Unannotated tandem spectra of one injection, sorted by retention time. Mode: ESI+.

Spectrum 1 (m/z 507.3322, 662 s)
73.0644:51 107.0470:11 117.0907:18 131.1673:11 133.0646:32 135.0801:20 173.0946:8 209.1151:100 230.2481:8 251.1646:25 295.1437:8

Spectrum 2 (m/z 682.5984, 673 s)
73.0246:14 89.0055:9 115.0198:76 143.0150:100 176.1165:14 267.1375:20 413.3067:15 413.4769:12 445.3339:12

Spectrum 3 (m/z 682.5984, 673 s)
89.0054:20 115.0227:10 143.0140:38 144.1489:8 371.1649:8 386.2343:9 413.3087:100 414.2208:4 431.3169:5 665.4579:5 665.5096:7

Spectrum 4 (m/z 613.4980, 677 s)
89.0596:52 133.0852:10 201.1089:43 271.2753:4 413.3219:13 415.2505:100 416.0924:10 578.5242:8 579.5305:17 597.4560:22

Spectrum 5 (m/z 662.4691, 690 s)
89.0579:20 101.1172:4 237.1172:3 266.2502:13 365.2978:8 374.2786:3 383.1427:11 439.2045:14 495.2653:73 551.3301:100 551.5630:2 607.3882:78

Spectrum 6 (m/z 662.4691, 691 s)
100.1135:13 227.0824:12 251.1596:14 281.2454:8 341.3018:11 367.3228:6 397.7411:5 495.2640:21 551.3278:74 607.3903:100

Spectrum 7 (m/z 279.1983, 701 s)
103.0601:5 111.0408:28 129.1266:18 201.0444:100

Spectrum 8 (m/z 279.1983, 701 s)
95.0877:26 149.0211:81 201.0452:100 219.1374:16 233.0815:12

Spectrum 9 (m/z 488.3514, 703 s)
327.2501:33 347.3375:100 453.2264:98

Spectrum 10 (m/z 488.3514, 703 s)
201.0836:34 267.1222:26 429.2394:100 444.3224:96 447.3848:51 453.2158:66

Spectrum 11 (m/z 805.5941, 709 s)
184.0735:100 493.2605:23 534.4575:5 566.3048:8

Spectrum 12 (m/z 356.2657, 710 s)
75.0430:57 135.0804:100 189.1170:77 281.1759:51 296.2551:24 296.3259:58

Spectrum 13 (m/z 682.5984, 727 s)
89.0056:39 115.0215:100 143.0170:61 413.3023:5 473.2654:10

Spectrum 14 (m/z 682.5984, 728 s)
115.0230:9 143.0155:100 161.0306:11 298.3459:11 413.3068:65 451.3384:5 482.8790:3 545.4011:15

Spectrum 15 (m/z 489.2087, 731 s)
126.0653:29 147.1143:18 179.1056:55 365.2744:13 429.2759:20 453.2312:40 489.2028:100

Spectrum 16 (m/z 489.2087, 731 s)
97.1009:100 165.0539:20 201.0889:18 221.1144:82

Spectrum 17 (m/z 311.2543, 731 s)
95.0825:29 108.0519:99 207.1306:9 209.1149:31 237.1106:82 251.1036:100 283.2787:42 311.2516:80

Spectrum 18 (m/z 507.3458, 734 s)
73.0645:44 135.0813:63 173.0984:13 209.1175:100 233.1509:15 241.1210:28 251.1621:85 324.3303:15 389.1373:15 391.2901:27 421.2047:10

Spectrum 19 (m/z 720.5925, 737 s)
397.2711:51 446.2484:100 471.2289:56

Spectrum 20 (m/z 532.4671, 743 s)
100.1118:24 115.0205:33 143.0149:100 227.2024:29 329.2178:42 401.2157:11 435.3689:9 515.4138:60

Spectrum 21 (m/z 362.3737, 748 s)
89.0530:10 91.0556:30 92.0561:100 104.0511:25 157.0223:14 269.3016:32 270.3085:13 303.1373:6

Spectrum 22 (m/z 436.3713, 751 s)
69.0708:36 73.0646:21 202.1347:11 209.1178:100 227.0806:7

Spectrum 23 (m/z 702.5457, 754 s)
71.0831:12 89.0606:22 91.0023:19 115.0203:22 117.0180:40 143.0166:64 144.0186:100 145.0120:27 161.0251:13 163.0209:11 330.1483:16 414.3115:14 415.3131:21 603.4494:15

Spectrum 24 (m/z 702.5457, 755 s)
67.0529:10 106.9965:13 116.0237:44 117.0154:11 121.0658:30 143.0172:18 145.0117:18 163.0198:17 414.3091:44 415.3098:47 453.2249:14 503.3038:25 685.6052:100 686.6092:14

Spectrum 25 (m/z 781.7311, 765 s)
100.1114:100 118.1199:14 184.0744:16 305.1757:18 495.4422:13 509.4539:7 553.7815:7 554.7675:9 595.3638:10 648.5057:6

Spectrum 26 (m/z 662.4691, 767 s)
73.0654:2 467.3323:7 495.2653:37 511.2164:3 523.8992:3 551.3275:100 603.4064:3 605.3818:8 607.3902:75

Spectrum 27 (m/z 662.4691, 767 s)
89.0593:55 100.1137:22 178.1165:34 197.1274:13 495.2669:25 511.2282:8 543.3834:8 551.3286:49 607.3945:100

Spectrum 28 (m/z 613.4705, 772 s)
87.0387:11 89.0601:100 133.0852:12 255.2306:5 283.1744:39 339.2939:7 415.2575:8

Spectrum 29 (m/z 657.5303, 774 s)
133.0911:39 337.2387:71 412.3116:35 415.2503:51 459.2822:100 497.3810:97 563.3493:15 629.2064:27

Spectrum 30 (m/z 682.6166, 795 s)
81.0708:21 87.0258:22 89.0055:11 115.0213:43 143.0162:100 147.0784:22 268.2670:20 285.1125:16 357.1448:12 413.3044:11 422.2640:10 638.3425:4

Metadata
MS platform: 6560 Q-TOF LC/MS
Study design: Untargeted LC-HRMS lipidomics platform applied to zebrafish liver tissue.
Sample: run type: pooled QC
Dataset: Lipidomics of zebrafish liver tissues
